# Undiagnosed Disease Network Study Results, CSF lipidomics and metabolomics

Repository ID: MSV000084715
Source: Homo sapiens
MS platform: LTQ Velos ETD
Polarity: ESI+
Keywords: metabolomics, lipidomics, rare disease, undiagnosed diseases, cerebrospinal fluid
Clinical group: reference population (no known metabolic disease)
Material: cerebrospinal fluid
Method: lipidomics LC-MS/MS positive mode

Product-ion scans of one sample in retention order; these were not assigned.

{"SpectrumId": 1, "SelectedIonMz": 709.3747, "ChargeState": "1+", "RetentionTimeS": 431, "msms": [[102.0706, 34], [104.1062, 44], [184.0741, 100], [338.0958, 33], [443.1776, 38], [481.1759, 41], [493.9014, 40], [505.0813, 31], [577.8777, 33], [593.3392, 47], [609.4969, 33], [629.8250, 33], [649.3657, 49], [653.1818, 61], [655.7639, 37], [665.6582, 88], [667.3013, 55]]}

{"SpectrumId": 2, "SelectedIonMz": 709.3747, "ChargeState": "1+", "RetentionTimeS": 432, "msms": [[481.2536, 7], [580.9425, 3], [593.4656, 2], [621.3034, 3], [624.4496, 4], [633.3347, 3], [635.4594, 3], [648.4758, 2], [649.3799, 9], [650.3803, 2], [651.3621, 12], [653.0864, 11], [663.1677, 2], [665.6143, 8], [666.6019, 3], [673.2967, 6], [677.4937, 2], [679.5600, 3], [691.2437, 24], [692.4551, 11], [700.4160, 2], [709.3735, 100]]}

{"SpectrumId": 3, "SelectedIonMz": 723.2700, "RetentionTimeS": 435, "msms": [[133.0862, 1], [189.0318, 3], [245.0945, 15], [248.9851, 1], [301.1573, 2], [311.0009, 15], [367.0636, 100], [381.0793, 9], [423.1263, 13], [437.1420, 64], [611.1503, 10], [667.2135, 28], [723.2761, 26]]}

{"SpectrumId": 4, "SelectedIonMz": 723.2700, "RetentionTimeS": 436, "msms": [[189.0223, 1], [245.0248, 2], [310.9583, 2], [367.0521, 23], [423.1017, 9], [437.1403, 19], [611.1570, 4], [667.2463, 100], [705.4469, 8], [706.5823, 4]]}

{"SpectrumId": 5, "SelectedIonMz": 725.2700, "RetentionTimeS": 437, "msms": [[189.0315, 4], [245.0945, 18], [246.0974, 2], [250.9824, 2], [301.1578, 2], [311.0007, 3], [312.0052, 2], [312.9980, 16], [367.0635, 16], [368.0670, 14], [369.0607, 100], [383.0765, 8], [424.1299, 2], [425.1242, 12], [437.1416, 7], [438.1459, 11], [439.1393, 64], [612.1539, 1], [613.1490, 10], [668.2162, 4], [669.2112, 25], [725.2742, 21]]}

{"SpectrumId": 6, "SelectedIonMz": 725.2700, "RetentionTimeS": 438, "msms": [[189.0132, 1], [245.0092, 2], [313.0394, 2], [367.0761, 2], [368.1132, 2], [369.0696, 20], [424.2020, 2], [425.0959, 10], [437.2191, 2], [438.1497, 2], [439.1411, 18], [439.9427, 1], [613.1763, 5], [665.3456, 2], [666.4122, 1], [667.3245, 3], [668.2703, 14], [669.2492, 100], [670.2653, 4], [681.1627, 1], [707.5076, 3], [708.4407, 2]]}

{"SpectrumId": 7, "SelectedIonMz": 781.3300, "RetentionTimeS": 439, "msms": [[437.1024, 18], [535.5691, 19], [553.1853, 22], [631.4839, 20], [651.4255, 24], [693.5742, 42], [694.3846, 69], [696.0333, 30], [699.3689, 26], [707.4800, 16], [718.1400, 21], [721.2557, 96], [723.1693, 97], [724.9593, 21], [737.2748, 32], [738.3618, 16], [755.7847, 32], [762.6685, 19], [763.3707, 100], [764.5652, 43], [772.1597, 66], [773.0542, 20]]}

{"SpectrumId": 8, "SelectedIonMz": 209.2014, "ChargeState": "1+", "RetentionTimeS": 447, "msms": [[71.0157, 1], [97.1318, 1], [101.1265, 1], [111.0784, 2], [113.1446, 5], [121.1555, 7], [139.0900, 21], [149.0668, 31], [153.1606, 11], [165.1425, 4], [167.1162, 34], [173.1648, 4], [181.2250, 6], [182.2056, 56], [191.0742, 100], [192.1965, 10]]}

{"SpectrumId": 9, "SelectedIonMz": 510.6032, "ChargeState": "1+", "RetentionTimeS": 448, "msms": [[133.0844, 5], [134.0907, 4], [136.1062, 2], [149.0795, 1], [150.0857, 3], [162.1111, 9], [163.1173, 49], [164.1234, 33], [184.0740, 1], [190.0840, 2], [191.0902, 41], [191.1123, 2], [192.0963, 100], [192.1178, 2], [193.1023, 35], [209.1229, 3], [210.1292, 72], [211.1336, 3], [510.6034, 2]]}

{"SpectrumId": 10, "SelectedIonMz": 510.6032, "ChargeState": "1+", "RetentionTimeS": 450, "msms": [[133.0666, 2], [134.1145, 1], [149.1191, 2], [150.0935, 2], [162.1888, 3], [163.1278, 14], [164.0956, 4], [184.0900, 1], [190.0666, 1], [191.1123, 16], [192.1023, 34], [193.0945, 14], [209.2098, 6], [210.1183, 100], [211.1122, 7], [390.6827, 3], [450.0446, 1], [490.7952, 4], [493.4536, 8]]}

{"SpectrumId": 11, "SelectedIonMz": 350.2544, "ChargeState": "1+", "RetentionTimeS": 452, "msms": [[115.0558, 4], [117.1259, 1], [143.0559, 4], [159.1089, 2], [171.1291, 100], [189.1395, 2], [218.1790, 87], [290.1637, 1], [291.1571, 1], [315.2546, 2], [332.2731, 7], [333.2864, 7]]}

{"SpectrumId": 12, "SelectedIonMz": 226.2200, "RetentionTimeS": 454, "msms": [[85.0491, 2], [97.0237, 10], [107.1074, 1], [122.1214, 4], [123.1314, 19], [138.0938, 7], [143.1007, 4], [151.1364, 3], [154.0982, 7], [155.1474, 9], [166.1533, 58], [168.1670, 23], [171.0076, 2], [173.2064, 3], [176.9557, 2], [181.9379, 4], [188.1982, 4], [190.0533, 5], [192.1024, 4], [194.2089, 3], [208.2187, 100], [209.1737, 45]]}

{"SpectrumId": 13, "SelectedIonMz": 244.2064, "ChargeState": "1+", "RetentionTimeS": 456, "msms": [[128.0865, 1], [142.9910, 1], [151.1714, 1], [172.1787, 1], [198.2356, 1], [202.2372, 2], [208.1136, 1], [209.1043, 1], [216.2008, 1], [218.9174, 1], [226.1993, 13], [227.1800, 8], [244.2058, 100]]}

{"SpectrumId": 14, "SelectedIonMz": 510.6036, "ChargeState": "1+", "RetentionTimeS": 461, "msms": [[133.0845, 6], [134.0907, 4], [136.1064, 2], [149.0794, 1], [150.0859, 3], [162.1112, 9], [163.1173, 49], [164.1235, 32], [173.0789, 1], [190.0840, 2], [191.0903, 40], [191.1120, 2], [192.0963, 100], [192.1166, 2], [193.1023, 35], [209.1231, 3], [210.1292, 73], [211.1336, 3], [255.2329, 2], [492.5966, 1], [510.6035, 2]]}

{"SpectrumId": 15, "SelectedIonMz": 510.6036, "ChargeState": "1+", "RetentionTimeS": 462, "msms": [[133.1055, 1], [134.1277, 2], [149.0952, 1], [150.0994, 2], [162.0875, 4], [163.1235, 13], [164.1634, 3], [190.0866, 1], [191.1258, 16], [192.1073, 35], [193.0886, 13], [209.2310, 7], [210.1472, 100], [211.0959, 6], [490.6891, 4], [491.6757, 40], [493.4325, 7]]}

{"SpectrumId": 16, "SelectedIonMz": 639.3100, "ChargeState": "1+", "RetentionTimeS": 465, "msms": [[147.1174, 1], [337.0248, 3], [338.0275, 4], [339.0289, 3], [393.0877, 5], [394.0909, 8], [395.0926, 7], [470.1241, 2], [471.1233, 3], [525.1805, 3], [526.1845, 17], [527.1873, 31], [581.2465, 2], [582.2480, 27], [583.2502, 100], [639.3136, 15]]}

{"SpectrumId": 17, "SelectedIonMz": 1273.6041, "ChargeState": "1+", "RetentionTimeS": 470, "msms": [[194.2488, 2], [337.0238, 5], [393.0879, 10], [451.7953, 2], [525.1779, 30], [576.7852, 2], [581.2437, 100], [615.2267, 2], [637.3049, 26], [657.4355, 2], [972.1359, 2], [1030.6488, 2]]}

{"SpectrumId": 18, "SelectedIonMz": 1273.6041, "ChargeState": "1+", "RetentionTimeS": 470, "msms": [[469.0977, 2], [525.1772, 11], [581.2275, 36], [637.2940, 100], [637.9320, 3]]}

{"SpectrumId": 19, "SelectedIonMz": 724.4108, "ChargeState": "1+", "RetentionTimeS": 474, "msms": [[282.0367, 14], [313.3783, 16], [324.2398, 17], [471.3755, 15], [476.5473, 30], [486.2651, 20], [524.5289, 13], [542.3015, 18], [637.3713, 25], [638.3229, 33], [647.4401, 29], [664.4427, 31], [673.3287, 15], [674.5519, 16], [675.5879, 23], [688.4327, 27], [690.7499, 18], [696.4358, 16], [706.6927, 100], [708.3810, 22], [715.1721, 23], [716.0186, 46]]}

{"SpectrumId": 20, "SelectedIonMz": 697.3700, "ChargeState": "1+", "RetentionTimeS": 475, "msms": [[567.0397, 1], [573.5406, 3], [581.4037, 2], [637.3453, 100], [638.4429, 9], [659.3059, 62], [660.3982, 17], [667.7592, 3], [668.8872, 2], [678.5909, 1], [679.6824, 1], [680.4676, 2], [688.3182, 18], [688.9925, 9], [697.3625, 7]]}

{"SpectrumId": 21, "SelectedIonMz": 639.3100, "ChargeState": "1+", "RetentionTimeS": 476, "msms": [[147.1174, 2], [239.0466, 1], [240.0496, 1], [337.0246, 6], [338.0280, 6], [339.0291, 4], [393.0882, 7], [394.0908, 12], [395.0924, 11], [470.1205, 4], [471.1248, 6], [525.1823, 3], [526.1844, 19], [527.1874, 38], [581.2555, 1], [582.2477, 25], [583.2504, 100], [639.3130, 10]]}

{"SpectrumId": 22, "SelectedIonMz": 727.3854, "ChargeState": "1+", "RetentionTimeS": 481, "msms": [[181.0266, 3], [245.0930, 2], [283.1106, 3], [313.1209, 7], [314.1238, 1], [339.1738, 1], [369.1836, 45], [370.1870, 9], [383.2018, 1], [501.1418, 1], [525.1619, 1], [557.2071, 24], [558.2105, 6], [613.2701, 85], [614.2744, 28], [615.2796, 4], [659.2888, 2], [660.2873, 1], [669.3333, 100], [670.3366, 39], [671.3381, 5], [727.3906, 5]]}

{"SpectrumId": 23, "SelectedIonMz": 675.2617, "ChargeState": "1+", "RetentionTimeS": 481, "msms": [[101.0598, 4], [132.8791, 3], [133.9241, 4], [184.0736, 20], [189.1304, 3], [200.9892, 3], [253.1924, 5], [279.8214, 3], [292.7069, 4], [308.0027, 4], [333.0830, 7], [366.3279, 3], [389.1529, 5], [474.7110, 4], [525.1571, 14], [563.1559, 27], [610.1426, 4], [619.2176, 25], [675.2689, 100]]}

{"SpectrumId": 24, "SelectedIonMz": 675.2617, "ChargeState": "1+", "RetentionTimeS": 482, "msms": [[253.1469, 9], [383.3751, 10], [447.1734, 8], [459.4590, 10], [460.2934, 12], [545.2859, 9], [563.2203, 12], [590.4224, 8], [602.9288, 9], [603.9557, 16], [613.4021, 9], [615.3289, 28], [616.3009, 13], [617.3915, 21], [618.3577, 38], [619.2791, 100], [631.5538, 9], [639.1123, 11], [645.8625, 8], [657.4704, 68], [658.4863, 31], [666.7573, 17]]}

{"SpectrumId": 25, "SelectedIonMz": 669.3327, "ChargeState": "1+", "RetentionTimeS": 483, "msms": [[175.0160, 1], [181.0266, 17], [189.0318, 3], [227.0477, 3], [231.0787, 1], [239.0475, 1], [241.0632, 1], [245.0946, 7], [257.0582, 1], [283.1101, 12], [295.1104, 1], [297.1257, 2], [313.1210, 29], [327.1366, 1], [339.1730, 3], [353.1888, 3], [369.1838, 100], [383.1996, 3], [501.1456, 4], [557.2078, 55], [613.2709, 98], [669.3341, 45]]}

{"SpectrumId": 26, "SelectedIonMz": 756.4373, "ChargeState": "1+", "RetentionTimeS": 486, "msms": [[116.9523, 5], [123.0570, 5], [150.1756, 5], [313.1195, 7], [369.1826, 36], [372.8164, 6], [500.7388, 5], [545.7856, 4], [557.2067, 19], [611.3709, 5], [613.2701, 88], [669.3333, 100]]}

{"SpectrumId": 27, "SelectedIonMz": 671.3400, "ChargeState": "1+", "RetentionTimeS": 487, "msms": [[369.2507, 4], [370.2253, 5], [557.2656, 1], [558.2433, 5], [559.2415, 1], [614.2156, 100], [615.1015, 22]]}

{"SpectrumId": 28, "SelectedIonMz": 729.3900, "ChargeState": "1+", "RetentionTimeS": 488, "msms": [[669.3251, 17], [670.3626, 100], [671.3187, 29], [729.4005, 2]]}

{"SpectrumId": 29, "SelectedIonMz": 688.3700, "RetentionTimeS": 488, "msms": [[91.9249, 22], [94.1267, 25], [177.9090, 24], [184.0739, 100], [209.1012, 27], [332.1537, 24], [580.9561, 28]]}

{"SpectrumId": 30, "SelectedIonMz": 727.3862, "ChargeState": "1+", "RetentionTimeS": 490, "msms": [[118.8524, 4], [136.0196, 4], [261.8712, 5], [369.1826, 34], [414.3419, 5], [429.2255, 4], [557.2122, 12], [613.2695, 73], [669.3333, 100], [727.3786, 6]]}

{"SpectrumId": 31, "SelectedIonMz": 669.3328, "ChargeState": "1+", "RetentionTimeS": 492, "msms": [[175.0159, 1], [181.0266, 18], [189.0317, 3], [227.0476, 3], [231.0786, 1], [239.0470, 1], [241.0635, 1], [245.0946, 7], [257.0580, 1], [283.1102, 12], [295.1102, 1], [297.1257, 1], [313.1210, 30], [327.1363, 1], [339.1734, 3], [353.1890, 3], [369.1839, 100], [383.1996, 3], [501.1460, 4], [557.2078, 56], [613.2709, 99], [669.3340, 46]]}

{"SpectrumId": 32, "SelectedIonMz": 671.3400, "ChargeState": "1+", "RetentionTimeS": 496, "msms": [[181.0265, 33], [182.0303, 7], [189.0314, 6], [227.0481, 4], [245.0950, 8], [246.0980, 6], [283.1101, 11], [284.1131, 11], [313.1209, 27], [314.1244, 26], [315.1266, 12], [369.1839, 64], [370.1870, 92], [371.1895, 54], [502.1500, 5], [557.2089, 10], [558.2114, 48], [559.2142, 56], [613.2697, 5], [614.2740, 58], [615.2766, 100], [671.3353, 42]]}

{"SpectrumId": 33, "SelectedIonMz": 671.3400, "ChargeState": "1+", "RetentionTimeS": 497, "msms": [[369.1713, 3], [370.2169, 4], [371.1801, 3], [558.2523, 3], [559.2753, 4], [613.3054, 4], [614.2861, 41], [615.2578, 100], [653.4998, 1], [654.5042, 1]]}

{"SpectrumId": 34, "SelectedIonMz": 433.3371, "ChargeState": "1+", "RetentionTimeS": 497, "msms": [[133.0844, 3], [133.1086, 8], [134.0906, 4], [136.1063, 3], [162.1111, 19], [163.0955, 4], [163.1173, 64], [164.1013, 5], [173.0793, 2], [174.0858, 2], [190.1060, 4], [191.0897, 1], [191.1124, 9], [192.0964, 5], [204.0996, 6], [205.1058, 100], [206.1119, 96], [223.1388, 62], [372.3102, 6], [373.3164, 23], [414.3216, 3], [415.3307, 3]]}

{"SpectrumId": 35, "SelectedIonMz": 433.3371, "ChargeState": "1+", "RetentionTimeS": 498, "msms": [[133.0957, 3], [163.1189, 2], [166.0907, 1], [204.1238, 1], [205.1151, 13], [206.1111, 12], [222.2183, 3], [223.1219, 100], [372.3390, 4], [373.2998, 14], [387.6571, 3], [400.4148, 21], [401.3210, 58], [414.3615, 9], [415.4043, 20]]}

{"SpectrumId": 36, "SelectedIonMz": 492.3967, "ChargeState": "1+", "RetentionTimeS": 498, "msms": [[163.0148, 33], [168.2175, 20], [181.0316, 27], [285.2595, 22], [360.3752, 23], [433.2715, 100]]}

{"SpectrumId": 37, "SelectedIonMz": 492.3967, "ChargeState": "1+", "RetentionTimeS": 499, "msms": [[157.1599, 13], [342.1977, 14], [362.2846, 10], [404.2115, 19], [405.3499, 11], [407.9508, 16], [429.1589, 16], [432.1242, 26], [433.2680, 55], [434.4148, 55], [435.3605, 15], [439.1560, 12], [447.3613, 51], [448.4675, 11], [456.2833, 16], [457.3817, 47], [464.4977, 16], [465.7410, 15], [473.4963, 61], [474.3395, 100], [475.2259, 85], [482.7671, 23]]}

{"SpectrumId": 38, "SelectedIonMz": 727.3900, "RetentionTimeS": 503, "msms": [[184.0725, 4], [235.0906, 3], [239.0324, 13], [277.2873, 3], [291.2099, 3], [293.3142, 3], [352.0949, 3], [369.1838, 8], [371.1266, 16], [427.1887, 100], [472.7195, 3], [549.3400, 3], [549.5109, 3], [557.2077, 5], [560.6237, 3], [613.2689, 31], [615.2136, 14], [669.3331, 73], [671.2757, 43], [717.8383, 3]]}

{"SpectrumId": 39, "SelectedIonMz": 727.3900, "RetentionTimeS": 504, "msms": [[387.1662, 2], [427.1826, 15], [495.0849, 2], [597.4909, 2], [615.2015, 2], [642.0038, 3], [643.0963, 2], [655.2060, 2], [667.3000, 8], [668.1138, 3], [669.3661, 100], [670.6262, 2], [671.2764, 41], [678.7280, 2], [683.5207, 2], [689.3188, 2], [691.6379, 3], [693.5070, 3], [695.5692, 3], [709.3071, 10], [710.3472, 4], [718.2547, 2]]}

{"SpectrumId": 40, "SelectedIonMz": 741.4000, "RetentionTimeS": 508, "msms": [[184.0732, 1], [313.1191, 2], [369.1836, 16], [370.1873, 2], [543.1895, 1], [571.2219, 5], [599.2552, 4], [627.2852, 39], [628.2904, 8], [655.3196, 3], [683.3486, 100], [684.3517, 24]]}

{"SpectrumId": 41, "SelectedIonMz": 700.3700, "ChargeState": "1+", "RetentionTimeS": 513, "msms": [[189.0451, 3], [241.0016, 2], [245.0952, 4], [371.2791, 4], [401.1995, 100], [615.4457, 1], [640.2336, 2], [641.4527, 1], [644.2541, 2], [645.4103, 7], [668.4449, 2], [682.3784, 11], [683.5289, 19]]}

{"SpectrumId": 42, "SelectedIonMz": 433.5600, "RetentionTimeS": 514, "msms": [[90.0549, 2], [91.0612, 1], [114.0664, 4], [133.0834, 100], [133.1083, 20]]}

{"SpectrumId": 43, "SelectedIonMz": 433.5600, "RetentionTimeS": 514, "msms": [[90.0841, 1], [91.0647, 2], [114.0892, 2], [133.0696, 100], [134.0987, 2], [320.9122, 1], [323.0501, 1], [386.8136, 3], [415.5034, 55], [416.3452, 2]]}

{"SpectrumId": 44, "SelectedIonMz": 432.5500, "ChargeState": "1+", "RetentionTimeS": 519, "msms": [[133.0502, 100], [414.4177, 17], [415.2166, 30]]}

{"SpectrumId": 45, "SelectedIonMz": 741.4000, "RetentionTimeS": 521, "msms": [[219.1560, 32], [220.2236, 19], [309.2900, 10], [521.4185, 28], [522.3516, 79], [523.3969, 23], [535.3708, 7], [655.3718, 12], [656.4432, 11], [659.3926, 9], [669.4150, 7], [680.4857, 14], [681.5085, 29], [683.2742, 100], [684.2958, 14], [697.1215, 17], [705.3041, 8], [709.5169, 16], [710.3942, 9], [722.5115, 16], [723.5258, 46], [724.4459, 33]]}

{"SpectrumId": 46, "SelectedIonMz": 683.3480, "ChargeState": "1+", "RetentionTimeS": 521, "msms": [[141.9499, 3], [143.8947, 3], [181.0265, 22], [181.0856, 3], [184.0738, 48], [185.0771, 15], [186.0783, 9], [186.1805, 3], [241.9773, 3], [259.1097, 8], [283.1092, 15], [313.1208, 30], [340.2011, 3], [345.1209, 28], [369.1834, 100], [383.1980, 6], [383.7437, 3], [543.1920, 33], [571.2228, 33], [599.2542, 27], [627.2854, 72], [683.3515, 34]]}

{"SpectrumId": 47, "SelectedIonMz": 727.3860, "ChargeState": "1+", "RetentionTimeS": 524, "msms": [[252.1799, 2], [261.1913, 6], [323.3676, 3], [407.3552, 3], [437.2610, 2], [465.3046, 2], [468.6529, 2], [469.2660, 3], [471.5139, 3], [538.9464, 2], [560.4265, 3], [611.5947, 2], [653.5393, 2], [658.0225, 2], [667.6727, 10], [669.3179, 100], [670.1008, 3], [671.5215, 4], [684.4315, 6], [691.6643, 6], [708.4841, 3], [709.5112, 5]]}

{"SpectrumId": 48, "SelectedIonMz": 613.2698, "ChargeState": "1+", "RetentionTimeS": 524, "msms": [[175.0161, 2], [181.0266, 7], [189.0317, 5], [227.0476, 5], [231.0788, 1], [239.0474, 2], [241.0631, 2], [245.0946, 8], [257.0582, 3], [283.1101, 13], [297.1260, 3], [313.1209, 100], [327.1365, 3], [353.1883, 1], [369.1839, 27], [383.1994, 2], [501.1456, 9], [557.2076, 81], [613.2709, 37]]}

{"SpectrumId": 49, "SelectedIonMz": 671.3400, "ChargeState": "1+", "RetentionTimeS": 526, "msms": [[181.0266, 28], [182.0300, 7], [189.0317, 5], [227.0474, 4], [245.0943, 8], [246.0981, 5], [283.1100, 11], [284.1137, 10], [313.1208, 27], [314.1242, 25], [315.1265, 8], [369.1838, 68], [370.1870, 100], [371.1895, 36], [502.1493, 4], [557.2070, 14], [558.2116, 57], [559.2141, 41], [613.2697, 12], [614.2744, 95], [615.2769, 81], [671.3395, 45]]}

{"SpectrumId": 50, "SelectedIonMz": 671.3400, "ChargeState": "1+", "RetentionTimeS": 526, "msms": [[369.2229, 4], [370.2201, 6], [371.2077, 2], [557.2720, 1], [558.2678, 5], [559.2784, 3], [613.6526, 20], [614.4367, 100], [615.2848, 54], [615.9232, 1]]}

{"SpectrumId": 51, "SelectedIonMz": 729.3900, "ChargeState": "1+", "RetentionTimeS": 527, "msms": [[267.1591, 2], [452.8087, 2], [481.3881, 2], [597.9745, 2], [601.1504, 2], [613.3199, 7], [614.3256, 13], [632.3862, 2], [639.5801, 3], [641.4224, 2], [669.2684, 42], [670.5057, 61], [671.3715, 100], [679.6211, 2], [680.4044, 2], [692.4750, 2], [693.5673, 2], [694.6074, 2], [699.3817, 3], [710.4164, 3], [711.5009, 4], [712.9993, 3]]}

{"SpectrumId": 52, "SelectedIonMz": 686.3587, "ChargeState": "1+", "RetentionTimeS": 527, "msms": [[356.1567, 9], [430.1326, 8], [431.0452, 24], [477.3635, 13], [496.3870, 5], [530.0228, 9], [554.2354, 8], [600.0034, 7], [601.3517, 11], [602.9010, 8], [612.3211, 7], [626.5046, 14], [627.3919, 22], [628.7379, 7], [641.5184, 9], [643.6920, 7], [651.3906, 8], [655.5986, 6], [663.7883, 5], [668.6554, 54], [669.5167, 100], [680.5585, 6]]}

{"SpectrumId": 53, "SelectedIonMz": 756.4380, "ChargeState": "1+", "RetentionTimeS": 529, "msms": [[499.1632, 4], [538.3013, 7], [613.3210, 14], [643.7378, 4], [657.4910, 5], [669.3130, 100], [670.4516, 4], [671.4719, 7], [692.4395, 8], [695.2795, 5], [696.4564, 16], [697.3564, 6], [698.4589, 9], [699.4246, 7], [707.6454, 12], [713.3847, 20], [721.4825, 4], [737.7055, 6], [738.7375, 9], [739.5792, 5], [747.5613, 16], [756.4388, 43]]}

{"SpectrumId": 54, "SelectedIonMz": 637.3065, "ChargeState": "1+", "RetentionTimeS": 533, "msms": [[147.1172, 2], [165.0317, 4], [239.0475, 2], [241.0632, 2], [295.1104, 1], [297.1259, 3], [337.0247, 7], [353.1886, 24], [393.0876, 18], [469.1178, 5], [525.1786, 42], [525.2485, 3], [581.2397, 100]]}

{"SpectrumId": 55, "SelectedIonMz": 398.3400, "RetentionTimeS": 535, "msms": [[90.0759, 11], [114.1066, 4], [132.0611, 100], [268.1386, 4], [309.2838, 15], [337.3416, 5], [338.2656, 62], [339.3399, 28], [356.3149, 12], [357.2751, 10], [362.1398, 4], [366.2808, 4], [380.2733, 29], [381.3134, 18]]}

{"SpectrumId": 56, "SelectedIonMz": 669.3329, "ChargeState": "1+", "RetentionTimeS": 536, "msms": [[175.0157, 1], [181.0266, 18], [189.0315, 3], [195.0423, 4], [227.0477, 3], [231.0791, 1], [245.0944, 8], [257.0577, 2], [283.1100, 12], [295.1112, 1], [297.1255, 2], [313.1209, 31], [327.1347, 1], [339.1728, 3], [353.1885, 3], [369.1838, 100], [383.1999, 3], [501.1460, 4], [557.2076, 56], [613.2707, 92], [669.3333, 39]]}

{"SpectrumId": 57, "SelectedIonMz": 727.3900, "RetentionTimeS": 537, "msms": [[237.2591, 6], [471.2379, 6], [481.4945, 5], [495.3001, 5], [525.3702, 5], [577.2491, 6], [595.5015, 7], [597.3558, 9], [615.4854, 9], [624.2017, 5], [651.4636, 7], [653.3276, 5], [666.7001, 11], [667.4797, 47], [669.2782, 100], [670.3528, 6], [683.2954, 8], [691.4315, 10], [699.4335, 5], [708.8726, 19], [709.5322, 27], [710.5571, 7]]}

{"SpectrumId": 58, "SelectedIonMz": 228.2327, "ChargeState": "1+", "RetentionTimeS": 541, "msms": [[102.1121, 15], [169.1653, 15], [170.1143, 17], [193.1640, 80], [195.1604, 3], [210.1702, 26], [211.1785, 100]]}

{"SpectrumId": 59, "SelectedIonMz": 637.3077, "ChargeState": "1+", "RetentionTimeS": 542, "msms": [[147.1173, 1], [239.0476, 1], [295.1105, 1], [337.0250, 7], [353.1888, 6], [393.0877, 16], [469.1185, 5], [525.1809, 40], [581.2433, 100], [637.2988, 10]]}

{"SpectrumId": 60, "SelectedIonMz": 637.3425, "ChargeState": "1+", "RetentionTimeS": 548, "msms": [[165.0317, 14], [229.1000, 3], [239.0842, 2], [241.0635, 7], [297.1261, 12], [337.0251, 2], [353.1889, 100], [393.0881, 5], [469.1190, 1], [469.1595, 2], [525.1594, 7], [525.2256, 23], [581.2866, 92], [637.3450, 97]]}
